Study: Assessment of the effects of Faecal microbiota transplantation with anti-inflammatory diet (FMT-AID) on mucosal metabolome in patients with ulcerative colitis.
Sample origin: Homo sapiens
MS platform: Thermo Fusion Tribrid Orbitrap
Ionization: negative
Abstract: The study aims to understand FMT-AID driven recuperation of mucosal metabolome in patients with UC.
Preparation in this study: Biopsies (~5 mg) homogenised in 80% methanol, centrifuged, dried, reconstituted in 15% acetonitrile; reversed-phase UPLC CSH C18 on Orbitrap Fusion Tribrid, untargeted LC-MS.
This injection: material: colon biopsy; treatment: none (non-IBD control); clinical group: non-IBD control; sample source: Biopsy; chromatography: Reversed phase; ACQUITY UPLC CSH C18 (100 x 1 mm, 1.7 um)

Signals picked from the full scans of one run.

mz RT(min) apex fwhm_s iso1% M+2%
104.0351 0.64 1.9e6 5 - -
154.0621 0.64 8.2e5 5 - -
173.1043 0.64 7.2e5 5 - -
241.0919 0.64 1.9e5 5 - -
255.0723 0.64 1.8e5 7 - -
312.0257 0.64 1.1e5 12 - -
124.0072 0.67 2.2e7 7 2 4
132.0301 0.67 1.1e7 9 4 -
145.0618 0.67 4.8e6 7 - -
140.0117 0.67 4.5e6 7 2 -
214.0486 0.67 3.9e6 9 5 -
228.0642 0.67 3.7e6 7 6 -
179.0560 0.67 2.1e6 9 6 -
118.0508 0.67 1.7e6 7 - -
168.0430 0.67 1.1e6 7 - -
381.1102 0.67 1.1e6 7 - -
131.0461 0.67 9.2e5 7 - -
284.0988 0.67 8.8e5 5 - -
307.0735 0.67 8.7e5 5 - -
304.0708 0.67 7.5e5 5 - -
298.1144 0.67 6.9e5 5 - -
397.1147 0.67 6.5e5 5 - -
320.0753 0.67 6.0e5 9 - -
323.0779 0.67 6.0e5 5 - -
265.0267 0.67 3.0e5 5 - -
281.0310 0.67 2.8e5 7 - -
161.0446 0.67 2.2e5 12 - -
339.0634 0.67 2.0e5 5 - -
127.0511 0.67 1.9e5 5 - -
74.0245 0.67 1.6e5 7 - -
146.0457 0.70 8.4e7 5 5 1
218.0312 0.70 1.5e7 5 14 39
219.0276 0.70 1.2e7 5 - -
262.0382 0.70 1.1e7 5 - -
263.0345 0.70 7.4e6 5 10 -
217.0348 0.70 7.0e6 5 4 30
261.0418 0.70 6.4e6 5 - -
221.0260 0.70 6.3e6 5 - -
105.0170 0.70 5.1e6 7 2 11
128.0351 0.70 4.6e6 7 - -
293.0665 0.70 4.5e6 5 7 -
302.1011 0.70 4.0e6 7 10 -
177.0190 0.70 3.8e6 5 - -
175.0205 0.70 3.1e6 5 - -
292.0704 0.70 3.1e6 5 - -
174.0241 0.70 3.0e6 5 20 93
306.0451 0.70 2.7e6 5 - -
205.0519 0.70 2.6e6 5 6 -
104.0207 0.70 2.5e6 7 - -
337.0735 0.70 2.4e6 5 - -
336.0770 0.70 2.4e6 5 - -
102.0559 0.70 2.1e6 5 - -
260.0455 0.70 2.0e6 5 - -
305.0488 0.70 2.0e6 5 - -
216.0380 0.70 1.7e6 5 - -
307.0415 0.70 1.5e6 5 - -
367.1054 0.70 1.5e6 5 - -
380.0840 0.70 1.5e6 5 - -
172.0422 0.70 1.2e6 5 - -
381.0804 0.70 1.1e6 5 - -
173.0277 0.70 1.1e6 5 - -
249.0593 0.70 1.0e6 5 - -
249.0215 0.70 9.7e5 7 - -
403.1487 0.70 8.2e5 5 - -
335.0807 0.70 8.0e5 5 - -
304.0524 0.70 7.8e5 5 - -
202.0788 0.70 6.9e5 9 16 -
248.0247 0.70 6.6e5 5 - -
379.0878 0.70 6.1e5 7 - -
242.0800 0.70 5.8e5 9 - -
319.0626 0.70 5.5e5 5 - -
248.0621 0.70 5.4e5 7 - -
318.0659 0.70 5.2e5 7 - -
203.0155 0.70 4.6e5 12 - -
131.0134 0.70 3.9e5 5 - -
424.0912 0.70 3.9e5 5 - -
326.1094 0.70 3.7e5 5 - -
259.0599 0.70 3.6e5 5 - -
259.0490 0.70 3.6e5 5 - -
366.1090 0.70 3.5e5 5 - -
362.0731 0.70 3.5e5 5 - -
147.0427 0.70 3.2e5 5 - -
130.0171 0.70 3.2e5 5 - -
103.0243 0.70 2.8e5 5 - -
189.0190 0.70 2.7e5 5 - -
144.0473 0.70 2.7e5 7 - -
247.0283 0.70 2.6e5 5 - -
231.0486 0.70 2.5e5 5 - -
363.0696 0.70 2.4e5 5 - -
407.0768 0.70 2.4e5 7 - -
149.0240 0.70 2.2e5 5 - -
113.0242 0.70 2.1e5 9 - -
188.0227 0.70 2.1e5 5 - -
79.9572 0.70 2.0e5 7 - -
115.0035 0.70 2.0e5 7 - -
148.0275 0.70 2.0e5 5 - -
119.0348 0.70 1.9e5 11 - -
179.0147 0.70 1.8e5 5 - -
133.0120 0.70 1.8e5 5 - -
349.0557 0.70 1.6e5 9 - -
178.0183 0.70 1.5e5 5 - -
101.0050 0.70 1.4e5 5 - -
173.5386 0.70 1.4e5 7 - -
125.0066 0.70 1.4e5 7 - -
143.0349 0.70 1.3e5 9 - -
71.0136 0.70 1.0e5 7 - -
96.9694 0.73 4.2e6 5 - -
285.0189 0.73 1.5e6 7 6 -
140.9765 0.73 1.5e6 7 - -
254.9870 0.73 1.2e6 5 - -
166.9729 0.73 1.1e6 5 - -
253.9906 0.73 1.1e6 5 - -
160.9354 0.73 8.9e5 9 - -
165.9765 0.73 5.7e5 5 - -
224.9978 0.73 5.3e5 7 - -
297.9975 0.73 4.7e5 5 - -
124.9815 0.73 4.4e5 7 - -
252.9943 0.73 4.1e5 5 - -
284.0226 0.73 3.8e5 5 - -
139.9801 0.73 3.5e5 5 - -
210.9800 0.73 3.2e5 5 - -
384.0372 0.73 3.2e5 7 - -
280.0358 0.73 2.5e5 9 - -
250.9942 0.73 2.4e5 5 - -
237.9887 0.73 2.4e5 9 - -
122.9659 0.73 2.3e5 5 - -
259.0395 0.73 2.3e5 5 - -
101.0243 0.73 2.2e5 14 - -
317.0689 0.73 2.0e5 7 - -
423.0927 0.73 1.9e5 11 - -
447.0717 0.73 1.8e5 7 - -
159.9390 0.73 1.8e5 9 - -
516.1254 0.73 1.7e5 9 - -
279.0388 0.73 1.7e5 7 - -
267.0082 0.73 1.5e5 7 - -
442.0885 0.73 1.3e5 7 - -
289.1156 0.73 1.2e5 7 - -
275.0552 0.73 1.2e5 9 - -
204.9425 0.73 1.1e5 9 - -
168.9886 0.73 1.0e5 5 - -
224.0015 0.73 1.0e5 7 - -
161.9355 0.73 1.0e5 9 - -
215.0328 0.76 6.0e6 7 - -
217.0300 0.76 1.9e6 7 14 -
140.9937 0.76 1.2e6 7 - -
204.0546 0.76 7.0e5 9 - -
244.0229 0.76 6.1e5 7 - -
277.0331 0.76 6.0e5 9 - -
139.9974 0.76 5.9e5 7 - -
165.0404 0.76 4.6e5 11 - -
354.0725 0.76 4.6e5 9 - -
195.0510 0.76 4.4e5 7 - -
241.0293 0.76 4.3e5 7 - -
142.9908 0.76 3.9e5 7 - -
217.0162 0.76 3.8e5 9 - -
221.9843 0.76 3.5e5 7 - -
445.0532 0.76 3.2e5 7 - -
233.0455 0.76 2.8e5 7 - -
341.1090 0.76 2.7e5 7 - -
161.0454 0.76 2.6e5 7 - -
232.0488 0.76 2.2e5 7 - -
193.0355 0.76 2.0e5 11 - -
175.0419 0.76 1.6e5 5 - -
323.0408 0.76 1.6e5 7 - -
115.0207 0.76 1.0e5 9 - -
397.0795 0.76 1.0e5 7 - -
377.0858 0.79 1.9e6 9 13 30
147.0298 0.79 1.7e6 16 5 -
130.0621 0.79 1.5e6 7 - -
129.0192 0.79 1.1e6 16 6 -
88.0402 0.79 8.6e5 7 - -
387.1145 0.79 8.2e5 9 15 -
439.0859 0.79 8.0e5 9 14 -
267.0723 0.79 6.5e5 12 10 -
135.0298 0.79 6.0e5 7 - -
256.0595 0.79 4.8e5 7 - -
185.0222 0.79 4.6e5 7 - -
145.0313 0.79 4.0e5 9 - -
166.0388 0.79 3.9e5 5 - -
245.0434 0.79 2.8e5 30 - -
155.0116 0.79 2.2e5 5 - -
390.0921 0.79 2.2e5 5 - -
258.0566 0.79 1.5e5 7 - -
111.0086 0.79 1.5e5 14 - -
203.0674 0.79 1.5e5 5 - -
168.0359 0.79 1.3e5 5 - -
191.0198 0.82 2.0e6 16 7 -
171.0427 0.82 1.5e6 11 14 98
162.8391 0.82 5.2e5 9 - -
364.9854 0.82 1.5e5 9 - -
333.0594 0.82 1.4e5 23 - -
318.0597 0.82 1.0e5 7 - -
197.8081 0.85 9.1e6 7 2 49
195.8112 0.85 7.4e6 7 - -
539.1388 0.85 1.3e6 7 20 30
601.1393 0.85 1.1e6 9 20 6
181.0718 0.85 1.1e6 7 7 -
308.0989 0.85 1.0e6 16 11 2
209.0303 0.85 9.6e5 18 6 -
201.8021 0.85 9.6e5 7 - -
